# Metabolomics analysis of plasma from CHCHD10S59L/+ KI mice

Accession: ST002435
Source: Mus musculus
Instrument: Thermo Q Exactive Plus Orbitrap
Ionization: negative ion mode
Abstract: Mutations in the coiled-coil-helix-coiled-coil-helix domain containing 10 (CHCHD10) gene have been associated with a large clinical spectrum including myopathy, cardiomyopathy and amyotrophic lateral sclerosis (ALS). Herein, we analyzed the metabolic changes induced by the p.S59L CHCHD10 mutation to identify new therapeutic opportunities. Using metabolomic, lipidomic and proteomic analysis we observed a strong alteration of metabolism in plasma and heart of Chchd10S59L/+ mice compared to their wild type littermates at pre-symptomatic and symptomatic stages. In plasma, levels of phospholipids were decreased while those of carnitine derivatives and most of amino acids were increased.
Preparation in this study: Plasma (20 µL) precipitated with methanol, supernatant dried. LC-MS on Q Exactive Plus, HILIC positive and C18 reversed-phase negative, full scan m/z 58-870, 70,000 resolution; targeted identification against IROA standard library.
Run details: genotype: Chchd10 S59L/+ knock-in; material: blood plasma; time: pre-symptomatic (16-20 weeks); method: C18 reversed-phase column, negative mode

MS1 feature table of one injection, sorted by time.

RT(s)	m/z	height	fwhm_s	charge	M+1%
110	118.926	3.8e5	3	-	-
110	362.051	3.1e5	9	-	-
110	342.120	4.4e5	7	1	23
111	99.925	5.1e5	5	-	-
111	147.029	2.3e5	6	-	-
111	289.068	1.1e6	4	-	-
111	215.868	5.6e5	11	-	-
111	367.928	2.6e5	4	-	-
111	333.095	2.1e5	4	1	17
111	369.924	1.7e5	4	-	-
111	279.039	1.1e6	4	1	10
111	387.985	4.8e5	4	1	15
111	233.931	3.0e5	15	-	-
112	403.904	3.3e5	4	1	11
112	200.056	1.8e5	4	-	-
112	114.933	6.9e5	32	-	-
113	99.925	5.0e5	3	-	-
114	347.110	2.1e5	3	-	-
115	224.023	3.1e5	9	-	-
115	248.966	2.6e5	5	-	-
115	263.882	2.4e5	6	-	-
115	297.945	2.3e5	5	-	-
115	203.972	1.7e5	5	-	-
115	104.042	7.8e5	4	-	-
115	231.899	4.3e5	6	-	-
115	59.012	3.7e5	4	-	-
115	245.967	2.9e5	5	-	-
115	185.962	2.3e5	5	-	-
115	204.965	1.8e5	5	-	-
115	171.027	5.3e5	5	-	-
115	245.983	3.5e5	5	-	-
115	273.888	3.0e5	5	1	16
115	225.909	2.9e5	6	-	-
116	253.919	6.9e5	5	1	6
116	232.998	3.8e5	5	1	10
116	118.926	3.7e5	3	-	-
116	202.965	2.7e5	5	-	-
116	364.890	2.5e5	5	-	-
116	229.069	2.4e5	3	-	-
116	61.987	2.4e5	2	-	-
116	287.917	1.7e5	4	-	-
116	265.879	2.5e5	5	-	-
116	145.050	2.0e5	55	-	-
117	118.926	3.8e5	2	-	-
118	160.892	1.9e5	135	-	-
119	162.893	2.3e5	255	-	-
120	235.072	2.1e5	4	1	17
121	99.925	5.2e5	7	-	-
121	611.146	4.5e5	6	1	27
123	99.925	4.6e5	4	-	-
123	130.050	5.7e5	5	-	-
123	237.934	4.2e5	4	-	-
124	73.028	5.3e5	4	-	-
124	253.919	4.4e5	4	-	-
124	239.931	1.7e5	4	-	-
124	171.027	1.7e5	4	-	-
125	221.066	3.0e5	5	1	11
126	253.093	1.9e5	5	-	-
126	118.926	3.5e5	1	-	-
128	118.926	3.4e5	1	-	-
128	99.925	4.3e5	1	-	-
129	118.926	3.2e5	2	-	-
130	219.077	3.6e5	4	1	13
131	99.925	4.6e5	2	-	-
133	263.890	1.8e5	4	-	-
133	235.944	1.7e5	5	-	-
133	215.886	3.6e5	6	-	-
133	251.864	3.8e5	5	-	-
133	253.861	3.4e5	4	-	-
133	261.893	2.8e5	4	-	-
134	217.884	2.0e5	5	-	-
136	99.924	4.5e5	5	-	-
137	99.925	4.7e5	3	-	-
137	118.926	3.3e5	5	-	-
137	103.919	1.0e6	327	1	3
137	114.933	6.2e5	15	-	-
137	239.903	4.4e5	86	-	-
138	118.926	3.3e5	2	-	-
138	104.042	3.0e5	6	-	-
139	229.902	2.6e5	5	-	-
139	61.987	2.4e5	12	-	-
139	227.905	3.7e5	7	-	-
139	253.919	2.2e5	7	-	-
139	247.963	3.6e5	7	1	7
141	99.925	4.8e5	8	-	-
141	118.926	3.3e5	2	-	-
142	98.963	2.8e5	20	-	-
148	61.987	2.4e5	1	-	-
149	118.926	3.4e5	8	-	-
149	145.050	3.5e5	7	-	-
149	164.947	1.9e5	13	-	-
150	202.108	4.3e5	14	1	14
150	247.839	2.7e5	33	-	-
151	130.086	1.0e6	13	1	7
151	61.987	2.5e5	7	-	-
151	226.918	1.8e5	56	-	-
152	183.876	2.4e5	52	-	-
152	390.108	2.6e5	9	1	17
153	260.024	2.4e5	7	-	-
153	99.924	5.0e5	2	-	-
153	98.963	3.7e5	34	-	-
153	97.958	3.4e5	43	-	-
154	227.067	9.5e5	5	1	10
154	273.073	5.2e5	5	1	11
154	159.029	1.8e5	16	-	-
156	118.926	3.1e5	3	-	-
156	164.947	1.9e5	4	-	-
156	99.924	4.7e5	2	-	-
157	99.924	4.4e5	1	-	-
157	239.887	1.8e5	43	-	-
157	164.947	1.9e5	25	-	-
158	180.912	2.0e5	40	-	-
158	204.892	2.1e5	39	-	-
159	196.885	2.4e5	49	-	-
159	358.811	2.1e5	52	-	-
159	103.039	6.2e5	9	-	-
159	99.924	4.4e5	6	-	-
159	118.926	3.0e5	3	-	-
161	61.987	2.7e5	2	-	-
163	118.926	3.0e5	2	-	-
163	115.039	1.8e5	25	-	-
164	291.866	1.7e5	51	-	-
165	119.034	4.1e5	57	-	-
167	61.987	2.5e5	5	-	-
168	103.039	4.7e5	3	-	-
168	99.925	4.6e5	6	-	-
168	101.023	3.8e5	12	-	-
169	118.926	2.7e5	3	-	-
170	61.987	2.9e5	3	-	-
170	173.008	4.0e5	10	-	-
170	147.065	1.7e5	5	-	-
170	129.018	2.6e5	14	-	-
171	61.987	2.5e5	6	-	-
172	118.926	2.7e5	3	-	-
172	119.034	4.1e5	20	-	-
175	188.002	2.3e5	6	-	-
175	118.926	2.9e5	2	-	-
176	131.034	9.6e5	6	1	6
177	99.925	4.6e5	7	-	-
177	118.926	2.9e5	3	-	-
180	99.925	4.4e5	3	-	-
181	61.987	2.6e5	5	-	-
182	99.925	4.3e5	7	-	-
183	118.926	2.9e5	6	-	-
183	267.074	2.2e5	6	1	15
183	61.987	2.3e5	1	-	-
187	61.987	2.6e5	5	-	-
188	205.936	2.1e5	309	-	-
190	118.926	2.7e5	2	-	-
190	99.925	4.2e5	4	-	-
192	119.034	3.9e5	20	-	-
195	118.926	2.7e5	4	-	-
196	90.932	2.1e5	39	-	-
197	99.925	4.5e5	7	-	-
197	61.987	2.5e5	8	-	-
199	118.926	2.6e5	1	-	-
200	99.925	4.5e5	1	-	-
201	61.987	2.5e5	20	-	-
201	147.044	2.3e5	2	-	-
202	99.925	5.5e5	26	-	-
202	294.030	2.6e5	6	1	13
202	308.995	9.5e5	6	-	-
202	174.828	3.5e5	199	-	-
202	324.914	3.4e5	4	-	-
202	428.068	2.8e5	4	1	23
202	147.044	2.5e5	3	1	12
202	299.936	2.5e5	4	1	19
202	297.939	2.1e5	4	-	-
202	474.074	2.1e5	4	1	27
202	288.937	1.9e5	4	-	-
203	232.059	4.9e5	6	-	-
203	165.074	6.7e5	6	1	4
203	118.926	2.5e5	2	-	-
203	355.000	2.2e5	6	-	-
203	318.010	2.1e5	6	1	14
203	370.128	1.9e5	6	1	15
203	326.911	2.8e5	5	-	-
206	147.065	1.8e5	5	-	-
207	118.926	2.7e5	8	-	-
214	118.926	2.6e5	5	-	-
217	179.936	2.6e5	312	-	-
221	118.926	2.6e5	7	-	-
224	198.936	8.8e5	292	-	-
225	61.987	2.5e5	9	-	-
225	90.932	2.1e5	17	-	-
228	245.114	2.1e5	5	1	11
231	118.926	2.4e5	6	-	-
231	170.941	1.8e5	165	-	-
233	117.055	2.2e5	2	-	-
233	90.932	2.0e5	9	-	-
233	113.023	2.7e5	64	1	7
235	99.925	4.2e5	10	-	-
235	118.926	2.5e5	2	-	-
235	117.055	3.4e5	5	1	8
236	142.050	1.9e5	8	-	-
238	236.930	1.9e5	289	-	-
239	99.925	4.1e5	5	-	-
240	118.926	2.3e5	2	-	-
242	118.926	2.5e5	1	-	-
244	118.926	2.4e5	1	-	-
